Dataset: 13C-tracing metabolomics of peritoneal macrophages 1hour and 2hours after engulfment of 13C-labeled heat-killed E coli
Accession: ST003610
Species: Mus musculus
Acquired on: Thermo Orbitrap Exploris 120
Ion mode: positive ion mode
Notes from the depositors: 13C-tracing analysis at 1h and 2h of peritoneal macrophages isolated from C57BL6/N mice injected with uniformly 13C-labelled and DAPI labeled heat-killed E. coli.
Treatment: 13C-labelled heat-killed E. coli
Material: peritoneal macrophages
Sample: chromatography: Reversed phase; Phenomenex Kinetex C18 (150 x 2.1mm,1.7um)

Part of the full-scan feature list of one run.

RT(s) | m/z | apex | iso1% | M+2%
1 | 84.081 | 1.6e6 | - | -
1 | 98.512 | 6.7e6 | - | -
1 | 89.507 | 4.1e6 | - | -
1 | 90.526 | 2.0e6 | - | -
2 | 110.020 | 1.9e6 | - | -
3 | 110.020 | 1.7e6 | - | -
4 | 99.512 | 1.3e6 | - | -
5 | 99.512 | 1.7e6 | - | -
5 | 89.507 | 3.5e6 | - | -
5 | 84.081 | 1.6e6 | - | -
5 | 90.526 | 2.0e6 | - | -
7 | 98.512 | 6.1e6 | - | -
7 | 110.020 | 1.5e6 | 1 | -
7 | 89.507 | 3.3e6 | - | -
8 | 99.512 | 2.0e6 | - | -
9 | 98.512 | 5.1e6 | - | -
9 | 111.020 | 1.4e6 | - | -
9 | 90.526 | 2.0e6 | - | -
10 | 84.081 | 1.5e6 | - | -
10 | 99.512 | 2.4e6 | - | -
11 | 89.507 | 2.9e6 | - | -
13 | 111.020 | 1.6e6 | - | -
13 | 89.507 | 2.9e6 | - | -
14 | 84.081 | 1.6e6 | - | -
14 | 90.526 | 2.1e6 | - | -
15 | 98.512 | 4.7e6 | - | -
15 | 89.507 | 2.9e6 | - | -
16 | 99.512 | 2.4e6 | - | -
17 | 99.512 | 2.2e6 | - | -
17 | 84.081 | 1.5e6 | - | -
17 | 99.512 | 2.2e6 | - | -
17 | 98.512 | 4.9e6 | - | -
17 | 90.526 | 2.1e6 | - | -
19 | 110.020 | 1.3e6 | - | -
19 | 99.512 | 2.2e6 | - | -
19 | 98.512 | 4.7e6 | - | -
19 | 89.507 | 2.9e6 | - | -
19 | 84.081 | 1.7e6 | - | -
20 | 99.512 | 2.2e6 | - | -
21 | 90.526 | 1.8e6 | - | -
22 | 84.081 | 1.7e6 | - | -
22 | 111.020 | 1.3e6 | - | -
23 | 98.512 | 4.9e6 | - | -
23 | 99.512 | 2.1e6 | - | -
23 | 84.081 | 1.6e6 | - | -
24 | 98.512 | 4.7e6 | - | -
25 | 84.081 | 1.6e6 | - | -
27 | 90.526 | 2.0e6 | - | -
27 | 90.526 | 2.0e6 | - | -
27 | 84.081 | 1.6e6 | - | -
28 | 111.020 | 1.3e6 | - | -
28 | 84.081 | 1.8e6 | - | -
29 | 99.512 | 2.0e6 | - | -
29 | 98.512 | 4.7e6 | - | -
30 | 99.512 | 2.0e6 | - | -
30 | 84.081 | 1.6e6 | - | -
30 | 111.020 | 1.2e6 | - | -
31 | 158.961 | 2.4e6 | - | -
32 | 79.018 | 3.0e6 | - | -
32 | 89.507 | 2.8e6 | - | -
32 | 73.532 | 1.2e6 | - | -
32 | 90.526 | 3.9e7 | 0 | 3
32 | 82.537 | 7.2e6 | 1 | -
33 | 82.537 | 1.2e7 | 1 | -
33 | 79.018 | 1.1e7 | - | -
33 | 167.013 | 2.5e6 | 7 | -
33 | 90.526 | 4.0e7 | 0 | 3
33 | 81.521 | 2.1e7 | - | -
33 | 79.018 | 1.1e7 | - | -
33 | 73.532 | 4.4e6 | - | -
33 | 91.027 | 2.7e6 | - | -
33 | 151.035 | 2.2e6 | 5 | 13
33 | 83.536 | 2.1e6 | - | -
33 | 82.537 | 1.4e7 | 1 | -
33 | 70.013 | 1.0e7 | - | -
33 | 99.531 | 4.4e6 | - | -
33 | 94.045 | 4.0e6 | - | -
33 | 91.028 | 2.7e6 | - | -
33 | 112.087 | 2.7e6 | 5 | -
33 | 143.997 | 2.3e6 | 3 | -
33 | 83.038 | 1.7e6 | - | -
33 | 204.134 | 1.1e6 | 16 | -
33 | 81.521 | 2.2e7 | - | -
33 | 102.034 | 8.1e6 | - | -
33 | 125.986 | 6.8e6 | 3 | 1
33 | 88.023 | 1.4e6 | - | -
33 | 110.542 | 1.2e6 | - | -
34 | 90.526 | 3.5e7 | 0 | -
34 | 84.081 | 2.6e6 | 5 | -
34 | 130.086 | 1.5e6 | 8 | -
34 | 102.571 | 1.2e6 | - | -
34 | 147.113 | 9.7e6 | 7 | -
34 | 133.097 | 3.2e6 | 6 | -
34 | 136.146 | 1.7e6 | - | -
34 | 156.077 | 1.6e6 | 8 | -
34 | 191.077 | 1.5e6 | 5 | -
34 | 288.922 | 1.4e6 | - | -
34 | 220.935 | 1.1e6 | - | -
35 | 430.914 | 1.1e7 | 6 | 3
35 | 498.901 | 7.7e6 | 8 | 3
35 | 634.877 | 6.2e6 | 11 | 4
35 | 702.864 | 5.5e6 | 11 | 4
35 | 175.119 | 4.7e6 | - | -
35 | 770.851 | 3.9e6 | 13 | 5
35 | 838.839 | 2.8e6 | 14 | 5
35 | 906.826 | 1.8e6 | 16 | -
35 | 189.160 | 1.7e6 | 9 | -
35 | 744.845 | 1.3e6 | 16 | -
35 | 668.870 | 1.3e6 | - | -
35 | 778.838 | 1.2e6 | 22 | -
35 | 676.857 | 1.2e6 | 17 | -
35 | 736.858 | 1.1e6 | - | -
35 | 226.951 | 4.7e7 | 3 | 1
35 | 90.977 | 1.7e7 | 1 | -
35 | 242.925 | 1.3e7 | 4 | 7
35 | 158.964 | 1.2e7 | - | -
35 | 362.926 | 1.1e7 | 5 | 2
35 | 566.889 | 7.0e6 | 10 | 3
35 | 446.888 | 4.9e6 | 6 | 6
35 | 378.900 | 4.7e6 | 6 | 5
35 | 294.939 | 4.1e6 | 4 | -
35 | 514.875 | 3.1e6 | 9 | -
35 | 650.850 | 2.9e6 | 12 | 6
35 | 718.838 | 2.6e6 | 16 | -
35 | 582.863 | 2.5e6 | 10 | -
35 | 786.825 | 2.4e6 | - | -
35 | 310.913 | 2.4e6 | - | -
35 | 854.813 | 1.9e6 | - | -
35 | 174.938 | 1.7e6 | - | -
35 | 710.851 | 1.5e6 | 14 | -
35 | 258.899 | 1.4e6 | - | -
35 | 642.863 | 1.2e6 | - | -
36 | 351.057 | 1.2e6 | - | -
36 | 239.106 | 1.2e7 | 8 | 4
36 | 261.088 | 6.8e6 | 6 | 5
36 | 104.107 | 6.8e6 | 8 | -
36 | 283.070 | 2.9e6 | 8 | -
36 | 280.092 | 3.5e6 | - | -
36 | 164.930 | 1.8e6 | - | -
36 | 169.058 | 1.5e6 | 4 | -
36 | 142.948 | 1.3e6 | - | -
36 | 106.050 | 1.3e6 | - | -
36 | 104.107 | 1.0e7 | 5 | -
36 | 169.986 | 4.7e6 | 2 | 4
36 | 148.004 | 4.2e6 | - | -
36 | 147.076 | 4.0e6 | 6 | -
36 | 184.073 | 2.2e6 | 4 | -
36 | 134.045 | 2.0e6 | 6 | 5
36 | 98.984 | 1.7e6 | - | -
36 | 90.055 | 1.2e6 | - | -
36 | 130.050 | 1.2e6 | 6 | -
37 | 148.060 | 3.4e6 | 8 | 3
37 | 126.022 | 3.2e6 | 2 | -
37 | 203.150 | 1.4e6 | 8 | -
37 | 118.086 | 1.4e6 | - | -
37 | 258.110 | 1.3e6 | - | -
37 | 162.112 | 2.6e7 | 7 | 1
37 | 164.930 | 2.3e6 | - | -
37 | 84.081 | 2.1e6 | - | -
37 | 142.948 | 1.7e6 | - | -
37 | 203.053 | 1.3e6 | 7 | -
37 | 132.077 | 1.2e7 | 4 | -
37 | 249.156 | 2.8e6 | 10 | -
37 | 122.027 | 1.9e6 | - | -
38 | 169.986 | 2.0e6 | - | -
38 | 146.118 | 1.1e6 | - | -
38 | 116.071 | 8.0e6 | 6 | -
39 | 98.984 | 3.5e6 | - | -
39 | 348.070 | 1.5e6 | 9 | -
39 | 364.065 | 1.6e6 | 11 | -
39 | 160.133 | 4.4e6 | - | -
40 | 308.091 | 9.5e6 | 11 | 4
40 | 118.086 | 5.3e6 | - | -
40 | 150.058 | 2.9e6 | - | -
40 | 182.081 | 2.3e6 | 8 | -
40 | 330.073 | 1.9e6 | 12 | 4
40 | 205.126 | 1.7e6 | 3 | -
40 | 137.046 | 1.4e6 | 5 | 16
40 | 98.984 | 4.2e6 | - | -
40 | 162.112 | 2.1e6 | - | -
40 | 239.106 | 1.7e6 | - | -
41 | 132.102 | 4.4e6 | - | -
41 | 132.077 | 2.9e6 | - | -
42 | 116.071 | 1.1e6 | - | -
42 | 132.102 | 7.0e6 | - | -
43 | 293.098 | 5.9e6 | 11 | 2
43 | 315.080 | 4.9e6 | 12 | 2
43 | 118.086 | 2.5e6 | - | -
43 | 98.512 | 2.1e6 | - | -
43 | 90.526 | 1.8e6 | - | -
44 | 346.009 | 2.2e6 | - | -
44 | 137.046 | 1.4e6 | 6 | -
44 | 98.512 | 2.5e6 | - | -
44 | 123.055 | 2.2e6 | 6 | -
45 | 89.507 | 1.6e6 | - | -
46 | 90.526 | 2.2e6 | - | -
46 | 99.512 | 1.5e6 | - | -
48 | 98.512 | 3.3e6 | - | -
49 | 172.977 | 1.9e6 | - | -
49 | 132.102 | 4.6e6 | - | -
49 | 98.512 | 3.6e6 | - | -
51 | 99.512 | 1.5e6 | - | -
52 | 98.512 | 3.8e6 | - | -
52 | 86.097 | 1.2e6 | - | -
52 | 84.081 | 1.4e6 | - | -
53 | 132.102 | 8.6e6 | 7 | -
53 | 86.097 | 1.4e6 | 4 | -
53 | 99.512 | 1.6e6 | - | -
53 | 84.081 | 1.5e6 | - | -
55 | 98.512 | 4.0e6 | - | -
55 | 84.081 | 1.5e6 | - | -
55 | 86.097 | 1.2e6 | - | -
56 | 90.526 | 1.9e6 | - | -
56 | 172.977 | 1.2e6 | - | -
57 | 84.081 | 1.6e6 | - | -
57 | 132.102 | 7.9e6 | - | -
58 | 90.526 | 2.0e6 | - | -
58 | 84.081 | 1.6e6 | - | -
59 | 132.102 | 5.6e6 | - | -
59 | 98.512 | 3.9e6 | - | -
59 | 89.507 | 2.1e6 | - | -
59 | 84.081 | 1.5e6 | - | -
59 | 99.512 | 1.4e6 | - | -
60 | 110.020 | 1.2e6 | - | -
61 | 89.507 | 2.5e6 | - | -
62 | 98.512 | 4.2e6 | - | -
62 | 99.512 | 1.4e6 | - | -
63 | 98.512 | 4.2e6 | - | -
63 | 99.512 | 1.5e6 | - | -
63 | 98.512 | 4.3e6 | - | -
63 | 90.526 | 2.1e6 | - | -
64 | 89.507 | 2.5e6 | - | -
64 | 98.512 | 4.1e6 | - | -
65 | 98.512 | 4.2e6 | - | -
66 | 89.507 | 2.5e6 | - | -
66 | 99.513 | 1.3e6 | - | -
67 | 98.512 | 4.2e6 | - | -
67 | 99.512 | 1.3e6 | - | -
67 | 110.020 | 1.3e6 | - | -
68 | 98.512 | 4.2e6 | - | -
68 | 89.507 | 2.5e6 | - | -
69 | 89.507 | 2.5e6 | - | -
69 | 84.081 | 1.9e6 | - | -
69 | 98.512 | 4.4e6 | - | -
69 | 89.507 | 2.5e6 | - | -
70 | 99.512 | 1.4e6 | - | -
71 | 98.512 | 4.2e6 | - | -
71 | 98.512 | 4.4e6 | - | -
71 | 158.961 | 2.1e6 | - | -
72 | 110.020 | 1.2e6 | - | -
74 | 99.512 | 1.4e6 | - | -
74 | 98.512 | 4.3e6 | - | -
76 | 89.507 | 2.4e6 | - | -
76 | 90.526 | 2.0e6 | - | -
78 | 110.020 | 1.1e6 | - | -
78 | 90.526 | 2.1e6 | - | -
79 | 166.086 | 3.6e6 | 10 | -
79 | 98.512 | 4.4e6 | - | -
80 | 89.507 | 2.4e6 | - | -
82 | 89.507 | 2.3e6 | - | -
82 | 90.526 | 2.0e6 | - | -
83 | 90.526 | 2.0e6 | - | -
83 | 99.512 | 1.4e6 | - | -
83 | 89.507 | 2.5e6 | - | -
83 | 90.526 | 2.0e6 | - | -
83 | 98.512 | 4.2e6 | - | -
84 | 98.512 | 4.1e6 | - | -
86 | 89.507 | 2.2e6 | - | -
87 | 84.081 | 1.6e6 | - | -
87 | 90.526 | 1.9e6 | - | -
89 | 99.512 | 1.3e6 | - | -
89 | 89.507 | 2.1e6 | - | -
90 | 89.507 | 2.2e6 | - | -
91 | 89.507 | 2.1e6 | - | -
91 | 90.526 | 1.9e6 | - | -
91 | 99.512 | 1.2e6 | - | -
93 | 98.512 | 3.7e6 | - | -
93 | 84.081 | 1.5e6 | - | -
95 | 84.081 | 1.4e6 | - | -
96 | 90.526 | 1.7e6 | - | -
97 | 89.507 | 1.9e6 | - | -
97 | 99.512 | 1.2e6 | - | -
97 | 90.526 | 1.6e6 | - | -
97 | 84.081 | 1.3e6 | - | -
97 | 84.081 | 1.4e6 | - | -
99 | 99.512 | 1.2e6 | - | -
100 | 89.507 | 2.0e6 | - | -
101 | 770.734 | 1.7e6 | - | -
101 | 660.773 | 1.6e6 | - | -
101 | 660.916 | 1.6e6 | - | -
101 | 770.567 | 1.3e6 | 101 | -
101 | 660.630 | 1.2e6 | - | -
102 | 110.020 | 1.5e6 | - | -
103 | 205.097 | 2.9e6 | 12 | -
103 | 294.861 | 2.5e6 | 51 | -
103 | 460.496 | 1.2e6 | 43 | -
103 | 188.071 | 2.3e6 | 12 | -
103 | 517.527 | 1.7e6 | 4 | -
103 | 517.277 | 1.5e6 | 68 | -
103 | 90.526 | 1.5e6 | - | -
103 | 300.199 | 3.0e6 | 31 | -
103 | 508.026 | 2.5e6 | - | -
103 | 507.775 | 2.1e6 | 70 | -
103 | 231.170 | 2.0e6 | 10 | -
103 | 111.020 | 1.5e6 | - | -
104 | 110.020 | 2.3e6 | - | -
104 | 269.095 | 1.5e6 | - | -
104 | 89.507 | 2.6e6 | - | -
105 | 808.999 | 1.5e6 | 6 | -
105 | 808.799 | 1.3e6 | 16 | -
105 | 809.199 | 1.2e6 | - | -
105 | 357.215 | 1.8e6 | 43 | -
106 | 89.507 | 3.4e6 | - | -
106 | 114.092 | 3.1e6 | 5 | -
106 | 279.170 | 1.4e6 | 15 | -
107 | 89.507 | 3.9e6 | - | -
107 | 84.081 | 2.0e6 | - | -
108 | 98.512 | 7.5e6 | - | -
108 | 213.142 | 3.0e6 | 11 | 4
108 | 102.034 | 1.4e6 | - | -
109 | 110.020 | 8.6e6 | - | -
109 | 113.964 | 1.7e6 | - | -
109 | 98.512 | 7.1e6 | - | -
109 | 111.020 | 5.0e6 | - | -
110 | 89.507 | 4.2e6 | - | -
111 | 111.020 | 6.6e6 | - | -
111 | 182.985 | 1.5e6 | 6 | -
111 | 115.076 | 1.5e6 | 5 | -
111 | 98.512 | 6.8e6 | - | -
111 | 89.507 | 4.2e6 | - | -
111 | 98.512 | 7.1e6 | - | -
111 | 154.990 | 1.9e6 | - | -
112 | 112.018 | 3.0e6 | - | -
112 | 99.512 | 1.6e6 | - | -
112 | 110.020 | 9.5e6 | - | -
113 | 89.507 | 3.9e6 | - | -
113 | 109.101 | 3.0e6 | 9 | -
113 | 127.112 | 1.2e6 | 9 | -
114 | 110.020 | 9.2e6 | 1 | 33
114 | 111.020 | 7.8e6 | 1 | -
114 | 98.512 | 4.8e6 | - | -
116 | 274.274 | 3.5e6 | 16 | -
117 | 98.512 | 3.5e6 | - | -
117 | 112.018 | 2.9e6 | - | -
117 | 387.274 | 1.2e6 | 23 | 3
119 | 246.152 | 3.6e6 | 13 | 4
120 | 295.227 | 2.1e6 | 20 | -
120 | 353.230 | 6.3e6 | 19 | 2
120 | 331.248 | 4.7e6 | 20 | 2
120 | 427.267 | 1.0e7 | 22 | 3
120 | 405.285 | 1.6e6 | 22 | 4
122 | 228.196 | 1.3e6 | 13 | -
122 | 300.290 | 5.3e6 | 20 | 2
122 | 282.279 | 1.5e6 | 20 | -
123 | 213.146 | 1.3e6 | 10 | -
123 | 284.295 | 2.0e6 | 19 | 2
123 | 163.112 | 1.2e6 | 9 | -
123 | 279.093 | 1.4e6 | 18 | -
124 | 304.300 | 5.5e6 | 23 | 3
124 | 353.230 | 1.0e7 | 19 | 2
124 | 331.248 | 4.6e6 | 19 | 2
124 | 295.227 | 1.8e6 | 18 | -
124 | 448.342 | 1.3e6 | 31 | -
124 | 313.237 | 1.2e6 | 15 | -
126 | 758.570 | 1.3e6 | - | -
126 | 158.154 | 1.4e7 | 10 | -
126 | 703.575 | 6.4e6 | - | -
126 | 725.557 | 1.2e6 | 46 | 9
127 | 343.787 | 1.3e6 | 24 | -
127 | 330.337 | 1.2e6 | 19 | -
127 | 415.212 | 2.9e7 | 27 | 4
127 | 437.194 | 2.3e7 | 27 | 4
127 | 432.238 | 2.0e7 | 27 | 4
127 | 460.270 | 1.4e7 | 29 | 4
127 | 851.398 | 4.4e6 | 56 | 17
127 | 846.443 | 2.6e6 | 59 | 15
127 | 453.168 | 2.3e6 | 27 | 7
127 | 286.144 | 7.4e6 | 19 | 1
128 | 400.342 | 8.6e6 | 25 | 3
128 | 483.340 | 2.5e6 | 51 | -
128 | 505.353 | 1.5e6 | 51 | -
128 | 85.076 | 2.0e6 | - | -
128 | 463.805 | 1.9e6 | 46 | -
128 | 485.818 | 1.4e6 | 48 | -
128 | 461.327 | 3.1e6 | 48 | -
129 | 439.314 | 3.4e6 | 46 | -
129 | 441.792 | 2.2e6 | 45 | -
129 | 426.358 | 3.7e6 | 27 | 3
129 | 343.286 | 2.8e6 | - | -
129 | 417.301 | 2.3e6 | 45 | -
129 | 419.779 | 2.1e6 | 49 | -
129 | 179.107 | 2.0e6 | 10 | -
129 | 816.569 | 1.7e6 | 45 | 14
129 | 772.542 | 3.7e6 | 39 | 11
130 | 728.516 | 5.7e6 | 38 | 9
130 | 408.293 | 3.2e6 | 26 | 5
130 | 704.579 | 2.8e6 | - | -
130 | 684.490 | 7.8e6 | 37 | 8
130 | 85.076 | 2.8e6 | - | -
130 | 689.445 | 2.5e6 | 35 | 9
